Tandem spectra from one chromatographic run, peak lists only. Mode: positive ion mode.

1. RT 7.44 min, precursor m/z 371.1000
**Strong (> 40 %)** 355.0173
**Medium (10–40 %)** 259.1230, 353.1303
**Weak (≤ 10 %)** 129.0396, 146.9873, 241.0584, 295.1026, 300.2010, 301.0749, 335.1509, 343.1551, 354.1127, 362.2566

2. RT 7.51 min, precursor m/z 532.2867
**Strong (> 40 %)** 502.2587, 514.2955, 515.2692, 523.2741
**Medium (10–40 %)** 410.9940, 418.0359, 445.2277, 472.2501, 488.2967, 490.9284, 497.2588, 501.2358, 504.2257, 513.4282
**Weak (≤ 10 %)** 450.0634, 471.2889, 479.2326, 515.9012

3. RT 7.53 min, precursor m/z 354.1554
**Strong (> 40 %)** 336.1893, 337.1394
**Medium (10–40 %)** 103.0526, 175.0559, 267.0040
**Weak (≤ 10 %)** 255.1449, 266.2104, 277.2159, 280.1759, 293.8826, 298.1257, 308.3322, 310.1380, 312.0998, 312.8834, 318.1906, 319.1677, 326.2010

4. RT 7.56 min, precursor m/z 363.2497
**Strong (> 40 %)** 307.0497, 345.0880
**Medium (10–40 %)** 247.0136, 268.9689, 327.0002, 346.0481
**Weak (≤ 10 %)** 99.1377, 149.0271, 265.1974, 293.2224, 303.2652, 308.0730, 317.1796, 328.1147, 329.0329, 333.1159, 335.1361, 355.0992

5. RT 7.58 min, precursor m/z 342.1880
**Strong (> 40 %)** 281.1627, 324.1455
**Medium (10–40 %)** 325.1305
**Weak (≤ 10 %)** 282.3395, 296.1992, 307.1273, 323.2570, 326.9577

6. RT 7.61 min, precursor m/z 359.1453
**Strong (> 40 %)** 276.9984, 341.1344
**Medium (10–40 %)** 238.0218, 251.1081, 267.0704, 342.1445
**Weak (≤ 10 %)** 91.1236, 126.9726, 199.1212, 221.1000, 224.0035, 249.1035, 313.1874, 323.1458, 327.0252, 329.1798, 331.1343, 349.8843

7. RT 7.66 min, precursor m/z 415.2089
**Strong (> 40 %)** 119.0293
**Medium (10–40 %)** 295.0803, 397.1457
**Weak (≤ 10 %)** 126.9810, 133.0017, 247.0737, 277.0412, 279.0920

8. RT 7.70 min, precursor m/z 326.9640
**Strong (> 40 %)** 250.9823, 309.1219
**Medium (10–40 %)** 281.2285, 308.2136
**Weak (≤ 10 %)** 133.0284, 175.0416, 233.1442, 253.1274, 255.1290, 256.1324, 257.1785, 267.1995, 269.1782, 271.1350, 291.2128, 296.9870, 299.1702, 310.0852

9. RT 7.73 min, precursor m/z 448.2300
**Strong (> 40 %)** 430.1593, 431.2202
**Medium (10–40 %)** 400.1333, 413.1717, 432.0890
**Weak (≤ 10 %)** 119.1223, 314.1585, 334.0767, 372.4062, 388.1268, 402.3719, 403.2680, 404.2699, 406.8725, 407.8786, 418.2550, 438.9580, 439.8553

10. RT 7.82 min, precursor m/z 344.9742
**Strong (> 40 %)** 327.1367
**Medium (10–40 %)** 241.0350, 326.1648, 328.1249
**Weak (≤ 10 %)** 213.1084, 242.0621, 281.2032, 285.0710, 289.2293, 299.2358, 309.1895, 313.1792, 315.0924, 317.2236, 328.9353

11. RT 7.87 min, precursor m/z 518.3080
**Strong (> 40 %)** 483.2217, 500.2076, 501.1890
**Medium (10–40 %)** 377.2152, 431.3153, 442.2290, 445.2619, 472.3141, 476.8630, 477.8679, 488.3158, 495.8196, 501.9640, 507.0028, 509.1305, 510.1108
**Weak (≤ 10 %)** 462.3222, 482.5210

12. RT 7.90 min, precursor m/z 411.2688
**Strong (> 40 %)** 365.2416, 393.1879, 411.2658
**Medium (10–40 %)** 185.0364, 265.1446, 271.1250, 327.0361, 369.2062, 375.1406, 381.1991, 383.2096, 394.1989
**Weak (≤ 10 %)** 132.9778, 195.0638, 261.1356, 297.1497, 351.1883, 402.1128

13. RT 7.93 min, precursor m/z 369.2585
**Strong (> 40 %)** 255.1056, 299.1822, 351.1606
**Medium (10–40 %)** 132.9736, 164.9986, 195.0394, 209.0887, 247.1288, 281.1272, 293.1694, 309.1932, 313.1460, 323.1681, 325.1460, 327.1300, 352.1458
**Weak (≤ 10 %)** 277.2220, 333.2015

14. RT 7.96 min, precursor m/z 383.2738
**Strong (> 40 %)** 269.0992, 313.0903
**Medium (10–40 %)** 164.9946, 209.0159, 247.0981
**Weak (≤ 10 %)** 337.1553, 365.1349

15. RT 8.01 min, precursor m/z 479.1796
**Strong (> 40 %)** 119.0219, 251.0791, 461.0782, 462.0138
**Medium (10–40 %)** 279.1880, 361.0805, 397.1540, 449.2438
**Weak (≤ 10 %)** 211.0759, 329.1026, 343.0471, 359.0836, 365.1335, 419.0648, 423.1736, 433.1486, 443.1073, 462.9348

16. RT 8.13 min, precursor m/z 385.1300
**Strong (> 40 %)** 165.0872, 166.0915
**Medium (10–40 %)** 209.1129, 269.1703, 270.1736
**Weak (≤ 10 %)** 166.0800, 181.1185, 202.9607, 210.1172, 220.9712, 247.1644, 248.1685, 263.0432, 271.1762, 314.1982, 338.2353

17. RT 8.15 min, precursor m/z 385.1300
**Strong (> 40 %)** 302.9950
**Medium (10–40 %)** 220.9185, 270.1288
**Weak (≤ 10 %)** 165.0394, 269.1231, 314.1352, 367.1964

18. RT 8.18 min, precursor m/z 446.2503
**Strong (> 40 %)** 119.0501, 429.1904, 431.0618
**Medium (10–40 %)** 150.9608, 279.0353, 387.2054, 391.0479, 401.1238, 417.2326, 430.1280
**Weak (≤ 10 %)** 174.8676, 313.1767, 326.9521, 336.1521, 403.0997, 406.1802, 411.2471, 437.9387

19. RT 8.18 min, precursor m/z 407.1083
**Strong (> 40 %)** 242.9530, 325.0308, 407.1087
**Medium (10–40 %)** 198.9635
**Weak (≤ 10 %)** 281.0413

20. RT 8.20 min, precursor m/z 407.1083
**Strong (> 40 %)** 325.0212, 389.1375
**Medium (10–40 %)** 407.1081
**Weak (≤ 10 %)** 242.9780, 337.2185, 347.1817, 351.2303, 361.0443, 363.2031, 371.2236, 376.9731, 379.2389, 390.1935, 398.3075

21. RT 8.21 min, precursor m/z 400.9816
**Strong (> 40 %)** 400.9819
**Medium (10–40 %)** 369.0513, 387.0618
**Weak (≤ 10 %)** 119.0483, 126.9696, 144.9798, 195.1366, 221.1500, 227.0568, 233.1493, 254.9466, 281.1721, 285.1211, 287.1362, 319.2218, 331.1624, 337.0244, 365.2643

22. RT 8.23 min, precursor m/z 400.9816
**Strong (> 40 %)** 319.0122, 369.0539, 383.2002
**Medium (10–40 %)** 265.1176, 384.1209
**Weak (≤ 10 %)** 236.9812, 287.1777, 300.2528, 327.0905, 329.1826, 331.1864, 337.0239, 355.1820, 357.3239, 365.1956, 371.2170, 382.2973, 385.9439

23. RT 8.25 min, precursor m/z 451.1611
**Strong (> 40 %)** 395.0743
**Medium (10–40 %)** 387.1546, 433.2013, 434.2055, 442.2819
**Weak (≤ 10 %)** 337.1550, 405.3021, 407.0272, 415.3315, 432.3109

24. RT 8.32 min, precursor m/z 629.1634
**Strong (> 40 %)** 573.1093
**Medium (10–40 %)** 393.0533, 449.1506
**Weak (≤ 10 %)** 341.2615, 342.2900, 574.0880, 611.1431

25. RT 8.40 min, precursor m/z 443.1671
**Strong (> 40 %)** 425.1780
**Medium (10–40 %)** 119.0386, 133.0646, 279.0496, 293.0648, 413.1995
**Weak (≤ 10 %)** 158.9215, 309.0940, 383.2509, 397.0959, 402.0942, 407.2345, 424.1527, 426.2372

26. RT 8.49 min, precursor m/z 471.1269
**Strong (> 40 %)** 441.2764, 453.1838
**Medium (10–40 %)** 357.0096, 371.2312, 401.2236, 411.2043, 425.2505, 427.2259, 443.2389, 454.1909
**Weak (≤ 10 %)** 119.1134, 381.3447, 415.1486, 435.2906, 436.2136, 452.4418, 461.7434, 462.6633

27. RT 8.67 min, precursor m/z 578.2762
**Strong (> 40 %)** 543.2622, 560.2138, 561.2214
**Medium (10–40 %)** 239.2469, 247.2571, 265.2892, 266.2926, 497.3151, 525.3395, 569.2036, 569.9890
**Weak (≤ 10 %)** 321.2743, 393.1383, 445.1175, 469.2451, 533.4117, 534.5368, 542.1459

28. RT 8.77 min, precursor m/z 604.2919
**Strong (> 40 %)** 569.2477, 587.2655
**Medium (10–40 %)** 513.1825, 543.2857
**Weak (≤ 10 %)** 469.2367, 485.1850, 487.2241, 525.2683, 531.1411, 586.4335

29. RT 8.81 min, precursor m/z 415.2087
**Strong (> 40 %)** 119.0479
**Medium (10–40 %)** 295.0753, 397.1779
**Weak (≤ 10 %)** 126.9808, 132.9743, 277.0594, 279.0779, 398.1356

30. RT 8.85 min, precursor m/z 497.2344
**Strong (> 40 %)** 397.2191, 441.1862, 479.2597
**Medium (10–40 %)** 273.0645, 395.1763, 480.2433
**Weak (≤ 10 %)** 195.0737, 295.1197, 396.2922, 413.2723, 453.2908, 461.2056, 462.2140, 467.1084, 469.1763, 478.3085, 488.3800

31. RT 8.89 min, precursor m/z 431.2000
**Strong (> 40 %)** 119.0553, 413.1914
**Medium (10–40 %)** 135.0222, 223.1054, 251.1055, 267.0821, 279.0732, 281.1081, 311.1304, 318.9651, 320.0982, 320.8907
**Weak (≤ 10 %)** 133.0119, 280.0923, 293.1286, 343.0225, 401.1949, 414.1306

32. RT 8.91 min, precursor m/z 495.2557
**Strong (> 40 %)** 395.2024, 477.2408
**Medium (10–40 %)** 221.0518
**Weak (≤ 10 %)** 219.1092, 271.0128, 277.1228, 327.1022, 347.1454, 377.1668, 439.1619, 453.6862, 478.1841, 486.2411

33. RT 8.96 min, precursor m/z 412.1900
**Strong (> 40 %)** 227.0179, 395.1459
**Medium (10–40 %)** 209.0583, 394.3441

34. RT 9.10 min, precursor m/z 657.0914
**Strong (> 40 %)** 565.0616, 639.2416
**Medium (10–40 %)** 462.9766, 611.2243, 621.2263, 622.2372, 638.5413, 640.1615
**Weak (≤ 10 %)** 337.0690, 505.1488, 535.1024, 568.1776, 601.0532, 613.2328, 627.1852, 645.1740, 647.7397, 648.5424

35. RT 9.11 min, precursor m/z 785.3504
**Strong (> 40 %)** 785.3500
**Medium (10–40 %)** 184.0719, 413.1743, 453.2054, 541.2209, 581.2521, 599.2626
**Weak (≤ 10 %)** 185.0755, 187.0945, 207.9964, 227.0885, 227.1249, 245.1370, 259.7927, 355.1335, 373.1858, 395.1642, 639.2943

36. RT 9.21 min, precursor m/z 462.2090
**Strong (> 40 %)** 445.1786
**Medium (10–40 %)** 444.1930
**Weak (≤ 10 %)** 311.1728, 380.1120, 406.1871, 416.2355, 418.1586, 427.2028, 430.3018, 431.2488, 453.7283

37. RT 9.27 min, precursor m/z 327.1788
**Strong (> 40 %)** 253.0714, 271.0719, 309.1278
**Medium (10–40 %)** 197.0969, 250.9549, 267.1597, 281.1447
**Weak (≤ 10 %)** 235.0587, 253.9562, 282.1620, 283.1418, 285.1286, 291.1764, 299.1104, 310.1855

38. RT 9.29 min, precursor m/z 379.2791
**Strong (> 40 %)** 265.1159, 309.1398
**Medium (10–40 %)** 303.1536, 333.1721, 361.1200
**Weak (≤ 10 %)** 233.0576, 343.1353, 349.2333, 351.2081, 362.0739

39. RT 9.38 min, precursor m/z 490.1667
**Strong (> 40 %)** 444.1632, 472.1454, 473.1830
**Medium (10–40 %)** 132.9800, 279.0901, 281.0652, 340.0595, 409.1605, 427.1497
**Weak (≤ 10 %)** 119.0441, 237.1217, 294.0656, 383.2409, 413.2228, 426.1653, 447.0973, 455.2061, 473.9756

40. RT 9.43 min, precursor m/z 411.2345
**Strong (> 40 %)** 132.9922, 243.0515, 317.0673, 393.1842
**Medium (10–40 %)** 110.9928, 210.1125, 237.0597, 261.0725, 265.1411, 277.1268, 293.1124, 305.1108, 355.1246, 394.1933
**Weak (≤ 10 %)** 196.1470, 211.0114, 337.1994, 383.2332

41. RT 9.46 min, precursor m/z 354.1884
**Strong (> 40 %)** 191.0768, 336.1569, 337.1931
**Medium (10–40 %)** 103.0522, 175.0726, 265.1856, 318.2411, 319.1884
**Weak (≤ 10 %)** 149.1170, 209.1002, 225.0611, 280.2434, 281.1471, 298.1452, 308.2317, 309.1535, 322.1497, 326.1400

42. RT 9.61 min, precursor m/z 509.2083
**Strong (> 40 %)** 424.1670, 453.1698, 509.2102
**Medium (10–40 %)** 409.1438
**Weak (≤ 10 %)** 107.0487, 119.0845, 133.0638, 135.0788, 151.0350, 169.0465, 181.0457, 184.0721, 210.1843, 226.1785, 241.0679, 272.0833, 291.1586, 481.1937

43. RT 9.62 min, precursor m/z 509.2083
**Strong (> 40 %)** 424.1542, 453.1581, 491.2816, 492.2014
**Medium (10–40 %)** 463.1592, 474.1742, 500.4405
**Weak (≤ 10 %)** 270.1965, 409.1200, 429.1174, 435.3063, 449.2869, 465.2393, 473.2551, 477.2010, 479.1407, 481.2772, 490.3723

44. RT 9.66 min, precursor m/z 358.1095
**Strong (> 40 %)** 295.0705, 312.0775, 340.0962
**Medium (10–40 %)** 269.0826, 277.0653, 294.1211, 341.1106
**Weak (≤ 10 %)** 133.0421, 146.9660, 148.9837, 191.1578, 194.0717, 235.1335, 247.0457, 312.9684, 322.1640, 323.1071, 342.0227

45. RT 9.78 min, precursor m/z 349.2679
**Strong (> 40 %)** 235.1649, 279.1909, 349.2666
**Medium (10–40 %)** 151.0717, 197.1133, 233.1493, 279.1556, 303.2272
**Weak (≤ 10 %)** 213.0897, 221.1495, 223.0742, 255.0639, 261.1441, 302.2146, 317.1151, 331.2222

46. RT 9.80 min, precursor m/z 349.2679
**Strong (> 40 %)** 279.1680
**Medium (10–40 %)** 235.1166, 303.1921, 317.0891, 331.1650
**Weak (≤ 10 %)** 197.0818, 255.0517, 293.0715, 305.1873, 321.1152, 332.2279

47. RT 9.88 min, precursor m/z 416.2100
**Strong (> 40 %)** 119.0493, 120.0370
**Medium (10–40 %)** 295.0686, 296.0835
**Weak (≤ 10 %)** 126.9913, 133.0196, 277.0787, 278.0735, 280.0990, 398.1951

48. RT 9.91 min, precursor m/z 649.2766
**Strong (> 40 %)** 530.1754, 558.1914, 576.1602, 632.2972
**Medium (10–40 %)** 420.1035, 512.1783, 514.2450, 532.2366, 567.9660, 588.3057, 614.2896, 631.3998
**Weak (≤ 10 %)** 464.3494, 476.2649, 576.8367, 589.3978, 613.3695, 630.6052

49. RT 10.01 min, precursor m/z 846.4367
**Strong (> 40 %)** 415.1744, 432.1890
**Medium (10–40 %)** 586.1674, 661.6771, 811.4428, 828.7098, 829.5378
**Weak (≤ 10 %)** 397.1120, 433.4401, 501.2417, 507.1382, 537.5095, 587.0651, 647.7048, 660.7365, 745.5477, 773.6288, 791.3591

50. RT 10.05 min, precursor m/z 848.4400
**Strong (> 40 %)** 649.5830, 663.6371, 813.4354, 830.3795, 831.3440
**Medium (10–40 %)** 439.2296, 489.2026, 633.2872, 715.2430, 732.8711, 739.4667, 742.3714, 746.5114, 747.6762, 757.3402, 767.3777, 792.4556, 812.6300

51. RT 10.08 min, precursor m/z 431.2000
**Strong (> 40 %)** 134.9954, 297.1064
**Medium (10–40 %)** 119.0491, 279.0789, 413.1721
**Weak (≤ 10 %)** 281.1706, 414.1841

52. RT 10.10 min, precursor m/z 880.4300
**Strong (> 40 %)** 665.4581, 845.4846
**Medium (10–40 %)** 450.3372, 862.4917, 863.3823
**Weak (≤ 10 %)** 311.1208, 475.3456, 695.4217, 711.4319, 747.1097, 777.4174, 792.3963, 793.5567, 807.2813, 820.4428, 827.7025, 837.4130, 864.1813

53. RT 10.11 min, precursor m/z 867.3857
**Strong (> 40 %)** 437.1663, 453.1875
**Medium (10–40 %)** 585.5504, 849.4387, 850.4580, 867.3829
**Weak (≤ 10 %)** 438.1375, 607.5853, 733.4660, 807.4904, 809.4434, 823.2944, 832.2302, 839.2824

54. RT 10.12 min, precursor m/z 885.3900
**Strong (> 40 %)** 453.1708, 454.1524, 455.1531
**Medium (10–40 %)** 282.9420, 603.5763, 625.5950, 867.3376
**Weak (≤ 10 %)** 438.1633, 849.4170, 850.4651, 868.3367

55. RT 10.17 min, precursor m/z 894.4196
**Strong (> 40 %)** 859.5181, 876.4577, 877.6040, 894.4235
**Medium (10–40 %)** 611.7983, 612.6224, 633.5588, 759.4786, 760.5140, 763.3463, 819.5217, 834.4286, 841.4132, 851.3547
**Weak (≤ 10 %)** 464.2397, 551.4666, 709.4984, 722.5701

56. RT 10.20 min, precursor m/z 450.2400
**Strong (> 40 %)** 433.2084
**Medium (10–40 %)** 383.2534, 394.1329, 432.4308
**Weak (≤ 10 %)** 299.0896, 415.2275, 431.4079

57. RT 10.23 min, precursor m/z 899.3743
**Strong (> 40 %)** 881.4651, 899.3688
**Medium (10–40 %)** 453.1663, 469.3204, 639.5587, 657.4750, 864.4266, 882.2772
**Weak (≤ 10 %)** 283.0343, 601.1940, 603.4518, 714.5327, 761.4278, 838.7582, 853.4480, 856.0923, 863.5742, 869.5949

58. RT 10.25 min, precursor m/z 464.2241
**Strong (> 40 %)** 353.0465, 429.2102, 446.2294, 447.1999
**Medium (10–40 %)** 246.9725, 297.0863, 408.1613
**Weak (≤ 10 %)** 213.1075, 259.1652, 314.1199, 393.3667, 394.2294, 401.2815, 404.2758, 418.1321, 420.2981, 428.2444, 455.1354

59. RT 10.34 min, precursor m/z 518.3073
**Strong (> 40 %)** 483.2730, 500.2693, 501.2322
**Medium (10–40 %)** 183.9771, 472.3042, 509.5097
**Weak (≤ 10 %)** 398.3174, 424.1514, 425.2052, 430.1800, 431.2068, 442.2118, 462.2148, 474.4072, 482.2729, 488.2893, 499.3326, 501.8452

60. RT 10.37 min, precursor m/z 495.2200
**Strong (> 40 %)** 478.2146
**Medium (10–40 %)** 477.2885
**Weak (≤ 10 %)** 134.9852, 209.0207, 210.0444, 326.1180, 327.1187, 395.1641, 449.1873, 459.2733, 460.1859, 463.2442, 476.5056

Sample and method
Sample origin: Homo sapiens
Mass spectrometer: LTQ Orbitrap Velos
Study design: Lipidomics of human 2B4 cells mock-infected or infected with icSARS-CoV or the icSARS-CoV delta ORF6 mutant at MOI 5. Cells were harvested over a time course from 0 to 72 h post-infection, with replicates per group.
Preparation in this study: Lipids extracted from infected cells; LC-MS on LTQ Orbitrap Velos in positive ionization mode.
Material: cells
Time: 0 h post-infection
Dose: MOI 5
Strain: 2B4
Method: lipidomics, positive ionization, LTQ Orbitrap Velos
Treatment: icSARS-CoV delta ORF6 mutant infection
Title: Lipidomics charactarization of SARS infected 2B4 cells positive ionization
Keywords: proteomics
MassIVE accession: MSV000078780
